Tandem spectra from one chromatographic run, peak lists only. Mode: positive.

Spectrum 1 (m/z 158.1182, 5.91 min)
149.9877:10000

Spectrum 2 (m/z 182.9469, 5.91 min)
170.1170:10000 151.0813:9793 176.0962:9183 155.0827:5717 155.1395:4896

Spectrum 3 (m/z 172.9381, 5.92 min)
158.0046:10000 157.9976:4269 158.9656:1874 159.1058:762 157.1005:635 158.1487:603

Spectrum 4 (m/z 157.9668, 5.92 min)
158.1538:10000 158.0967:6846 158.0015:2595 157.0706:258 157.1020:200 157.1102:179 157.0853:110 157.1297:64 156.9949:53

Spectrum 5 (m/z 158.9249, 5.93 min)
157.0933:10000 155.1720:7096

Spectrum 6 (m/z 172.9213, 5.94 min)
157.9970:10000 158.0063:7053 157.0950:3617 158.0877:1058 158.9541:1058 156.1051:1015

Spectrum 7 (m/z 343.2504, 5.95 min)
240.2317:10000 301.0763:1169 241.2321:1086 302.0788:815 262.8618:380 301.1422:324

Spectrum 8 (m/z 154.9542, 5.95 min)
153.0681:10000

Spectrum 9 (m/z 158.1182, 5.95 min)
158.1193:10000 154.0681:6174

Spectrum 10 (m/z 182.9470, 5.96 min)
168.9903:10000 155.0848:7578 165.0842:6288 173.8775:5483 151.0807:5247 158.1015:4679 178.9859:4517 151.0751:4193

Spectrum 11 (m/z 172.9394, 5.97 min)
158.0016:10000 158.8014:1010 170.8130:433 159.1033:412 162.9909:371

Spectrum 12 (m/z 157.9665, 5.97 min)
158.0955:10000 158.1532:9170 158.0012:4104 157.0880:447 157.1019:355 156.9934:184 157.0636:169 157.1328:121 157.0513:117 156.9778:77 156.9881:77

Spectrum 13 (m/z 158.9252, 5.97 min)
158.0969:10000 158.1528:7739 158.0026:4170 159.1581:1343 159.0975:1083 159.1166:804 159.1051:531 159.0707:295 159.0867:255 159.0603:128 158.1203:92 159.0089:84 159.0261:84 159.0184:73 157.9420:72 158.9685:72

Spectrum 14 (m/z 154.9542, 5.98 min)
154.9911:10000 154.0824:3699 155.0560:2017 154.0744:1849 154.0663:1583 154.0158:1512 155.0850:1512 153.9906:1345 155.1019:1121 153.9989:1064 154.0979:1064 155.1228:1064 154.1199:1008 154.1351:1008 155.0218:1008

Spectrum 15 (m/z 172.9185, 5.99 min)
158.0034:10000 159.1096:1189 158.9625:362 159.0054:362 149.9959:345

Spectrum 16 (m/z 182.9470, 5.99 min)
171.1232:10000 166.0351:9535 154.0682:9070 165.9890:9070 154.1165:7907 173.8261:7209 153.0047:6744 165.9240:6512

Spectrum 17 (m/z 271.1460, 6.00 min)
189.9764:10000 189.9684:6512 191.9686:5509 234.1997:4317 254.2436:3653 233.0380:3343

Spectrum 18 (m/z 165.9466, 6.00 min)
155.9735:10000

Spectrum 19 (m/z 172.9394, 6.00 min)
158.0033:10000 157.9924:3770 158.9562:1394 159.1031:1195 157.9727:830 156.1006:796 158.0959:796

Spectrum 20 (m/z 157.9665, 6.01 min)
158.1531:10000 158.0952:8564 158.0018:3557 157.0999:345 157.0886:320 158.1192:154 158.0737:150 157.0607:146 157.0742:134 156.9684:94 157.1265:75

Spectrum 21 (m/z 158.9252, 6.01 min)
157.0846:10000

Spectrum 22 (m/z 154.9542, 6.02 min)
154.9873:10000 155.1543:3923 154.0802:3318 153.9987:2932 154.1589:2603 155.0765:2457 154.9632:2297 155.0861:1982 154.0202:1897 155.1070:1638 155.1344:1323 154.1290:1293 155.0413:991 155.1279:819 155.0218:776

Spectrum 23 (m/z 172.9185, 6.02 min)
158.0027:10000 159.0999:1247 154.0493:596 154.0044:542 158.0956:542 159.0166:542

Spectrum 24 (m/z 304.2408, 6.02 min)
286.2747:10000 268.2663:6116 184.8742:5052 172.8608:4859 184.8857:4092 223.9168:3715 217.8721:3302 217.8517:2732 223.9035:2702 262.8532:2434 290.0980:2278 265.0853:2240 262.8343:2207 287.2743:2202 239.2629:2126 245.8936:1898 286.2582:1659 262.9539:1632

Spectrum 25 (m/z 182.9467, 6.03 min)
151.0741:10000 159.9633:3905 158.9586:3620 163.9970:3620 178.1646:3429 166.9833:3239 159.0676:3144 155.0846:2287

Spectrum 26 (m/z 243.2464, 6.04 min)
242.2842:10000 243.2876:2529

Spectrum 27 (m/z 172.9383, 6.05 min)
158.0041:10000 158.9663:354 154.0296:324 158.9590:309

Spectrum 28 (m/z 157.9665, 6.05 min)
156.0815:10000 155.0719:6129

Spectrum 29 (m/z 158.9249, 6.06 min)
153.0343:10000

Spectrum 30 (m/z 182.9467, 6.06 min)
182.9479:10000 164.1111:9705 167.9732:7646 162.0138:7354 165.0818:7059 155.1399:6764 165.0438:6764

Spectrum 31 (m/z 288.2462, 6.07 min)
178.1246:10000 227.2133:7403 205.9170:7016 209.9169:6362 249.9905:5975 272.1601:5975 189.1396:5842 206.9107:5714 250.1905:5714 270.2667:5584 214.0040:5064 224.0208:5064 198.0009:4806 195.1129:4676 209.0929:4286 242.2477:4156 185.0585:4025 205.0699:3895

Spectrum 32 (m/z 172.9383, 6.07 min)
157.9998:10000 158.9620:1578 157.0835:688 158.0925:607 157.0932:526 161.1174:506 156.0234:465 154.1588:445 158.9518:439 153.9989:425

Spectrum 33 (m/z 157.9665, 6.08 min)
155.1329:10000

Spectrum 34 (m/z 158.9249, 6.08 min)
158.0955:10000 158.1538:7139 158.0024:3477 159.0997:858 159.0775:643 159.1570:541 159.1083:502 159.0892:458 159.1175:437 159.0230:227 158.9631:213 159.1457:153 159.0415:143 159.0070:100 159.0350:84

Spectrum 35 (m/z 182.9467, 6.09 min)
156.0839:10000 154.0998:8683 155.0843:8420 173.9892:8420 176.1258:7367 165.0621:6840 181.1228:6577 150.0565:6313

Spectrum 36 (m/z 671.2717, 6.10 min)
509.2740:10000 509.2929:6404 510.2748:5972 634.4929:3281 239.1628:2233 557.5120:2006 475.2087:1914 183.0204:1868 498.1467:1685 305.1665:1640 350.2066:1640 238.1827:1596 189.0435:1504 379.1719:1458 442.0904:1413 505.1060:1413 562.4497:1413 273.1501:1367

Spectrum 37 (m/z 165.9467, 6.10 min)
155.9731:10000

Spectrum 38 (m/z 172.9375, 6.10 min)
158.0033:10000 159.1033:2935 152.0377:1342 159.0166:895 156.0447:587 159.0037:531

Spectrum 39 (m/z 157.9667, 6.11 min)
158.0956:10000 158.1538:6357 158.0013:3916 158.0100:1135 157.1045:662 157.1178:205 157.1374:188 157.0772:93 157.0843:92 157.1675:79 158.0432:79 157.0094:75

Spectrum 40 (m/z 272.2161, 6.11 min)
189.9734:10000 191.9761:5023 190.9500:3569 235.0535:2905 234.9415:2572 233.0025:2365 202.9295:2324 234.0786:2283 165.0978:2033 229.1149:2033 191.9183:1909 235.1352:1868 221.2241:1827 189.9608:1789 187.1139:1744 215.0900:1702 234.2046:1660 234.8586:1660

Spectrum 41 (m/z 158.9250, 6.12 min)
158.0968:10000 158.1536:6089 158.0031:2742 159.1019:1377 157.9933:731 159.1189:619 159.1583:534 159.0868:336 158.0760:195 158.9635:195 159.0777:190 159.0244:95

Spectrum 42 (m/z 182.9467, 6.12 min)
151.0801:10000 178.1198:3945 166.0475:3575 163.1281:3452 167.1165:3329 177.1475:3329 159.8336:3206 166.1269:3206

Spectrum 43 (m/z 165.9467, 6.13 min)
155.9755:10000

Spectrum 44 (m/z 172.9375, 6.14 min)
158.0041:10000 159.1060:2712 161.8736:1198 157.0983:740 158.9556:740 153.0257:669 153.0839:669 165.0858:669

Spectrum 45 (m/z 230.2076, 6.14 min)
190.9932:10000 181.1200:7308 189.9808:7014 189.9404:6042 190.0221:5262 190.9563:5147 190.9833:5067 191.0404:4699 189.0253:4626 193.1229:4626 188.9894:3731 190.1312:3507 158.9592:3430 190.0505:3430 190.9393:3430 192.9800:3430 151.9476:3208 191.0105:2988

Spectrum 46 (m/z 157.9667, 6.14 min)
158.0959:10000 158.1544:6816 158.0021:4612 157.1028:703 157.0132:342 158.1166:190 157.1367:171 157.0787:163 156.9942:152 158.0380:87 158.0600:84 158.1846:72

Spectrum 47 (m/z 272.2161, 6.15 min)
185.0137:10000 231.9257:9726 155.0059:8916 234.2089:8817 230.2445:6889 231.0024:6889 190.9471:6281 188.9307:5674 191.9147:5674 254.2003:5471 202.9338:5066 191.9445:4964 191.9730:4964 193.9099:4863 234.9164:4863 243.1301:4863 188.9733:4762 253.2028:4762

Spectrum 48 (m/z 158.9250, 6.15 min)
158.0966:10000 158.1528:5552 158.0022:2942 159.1040:1313 159.1187:1169 159.0924:1096 159.1570:974 158.1909:423 158.9567:294 159.0732:290 159.1633:278 158.0676:159 158.1203:109 159.0135:100

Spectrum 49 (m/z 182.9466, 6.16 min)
165.0905:10000 151.0598:8518 165.0548:7226 162.0940:5741 180.0100:5188 163.9907:4816 167.0098:4631

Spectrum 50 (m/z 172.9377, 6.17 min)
158.0040:10000

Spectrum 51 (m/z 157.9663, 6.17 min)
156.1209:10000 154.8670:8106

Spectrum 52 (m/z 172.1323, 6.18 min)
158.0022:10000 159.1104:800

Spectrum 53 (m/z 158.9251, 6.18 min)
156.0762:10000 157.0880:9261

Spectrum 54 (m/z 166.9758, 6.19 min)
155.9727:10000 149.9807:1796 156.9783:1561 149.9915:1392 151.0392:1304 154.0811:1131 154.8393:986 152.0594:928 153.9814:812 152.0027:754 155.0795:754 160.9518:754

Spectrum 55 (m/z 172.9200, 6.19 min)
158.0029:10000 158.9638:571 154.0654:475 157.9784:475

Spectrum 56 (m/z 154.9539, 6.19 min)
154.9903:10000 155.0823:6387 155.1575:3384 155.0642:1711 155.1198:1691 155.1312:1514 153.9955:1368 154.1633:1255 154.9619:1027 155.0477:912 155.0961:912 153.9557:837 155.1952:837 154.0378:798 154.0784:798 154.1529:798 154.0654:760

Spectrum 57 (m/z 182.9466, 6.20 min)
169.1917:10000 154.0475:3648 167.9750:3441 157.1019:3378

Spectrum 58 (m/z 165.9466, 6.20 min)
155.9754:10000

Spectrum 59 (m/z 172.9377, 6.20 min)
158.0020:10000 159.0098:1240 152.0884:631 152.9628:588 155.0685:588

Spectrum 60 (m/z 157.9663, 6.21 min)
156.0830:10000

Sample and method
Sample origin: Zostera marina
This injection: extract: surface-free whole leaf, methanol ASE; method: UPLC-QTOF DDA MS/MS, 1 uL injection; material: leaf
Title: Zostera 171106 CDWpeak 150-1200mz
